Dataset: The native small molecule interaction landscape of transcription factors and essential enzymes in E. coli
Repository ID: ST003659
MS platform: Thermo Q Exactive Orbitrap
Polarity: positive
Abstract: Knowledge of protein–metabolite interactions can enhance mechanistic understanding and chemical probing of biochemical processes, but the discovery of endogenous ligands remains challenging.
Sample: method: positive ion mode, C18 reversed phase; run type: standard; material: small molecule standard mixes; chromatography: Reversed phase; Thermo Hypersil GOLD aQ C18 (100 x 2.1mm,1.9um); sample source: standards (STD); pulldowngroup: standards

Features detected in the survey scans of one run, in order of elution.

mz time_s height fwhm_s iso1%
271.858 12 2.8e4 6 -
202.873 13 1.7e5 18 23
480.767 13 1.3e5 13 -
268.869 13 1.3e5 14 -
240.909 13 8.7e4 19 -
294.903 13 8.7e4 13 -
276.893 13 8.4e4 14 -
330.793 13 8.4e4 19 -
234.883 13 7.4e4 16 -
502.754 13 6.7e4 17 -
291.897 13 6.5e4 14 -
295.902 13 6.1e4 13 -
159.982 13 5.8e4 22 -
366.864 13 5.3e4 20 -
267.871 13 4.5e4 21 -
302.798 13 4.2e4 14 -
642.642 13 4.1e4 9 -
215.452 13 4.0e4 15 -
455.796 13 3.9e4 14 -
462.728 13 3.7e4 10 -
374.822 13 3.5e4 18 -
395.817 13 3.1e4 15 -
308.837 13 3.0e4 15 -
402.890 13 3.0e4 6 -
209.928 13 2.9e4 19 -
356.844 13 2.8e4 9 -
214.873 13 2.7e4 15 -
203.881 14 1.0e5 20 -
286.879 14 9.7e4 19 -
230.868 14 6.5e4 18 -
354.769 14 6.2e4 24 -
263.866 14 5.8e4 24 -
540.745 14 5.4e4 20 -
316.856 14 5.1e4 21 -
378.814 14 4.0e4 11 -
266.926 14 3.9e4 12 -
244.885 14 3.1e4 12 -
283.911 14 3.0e4 15 -
491.209 15 3.5e4 19 -
422.840 15 3.5e4 21 -
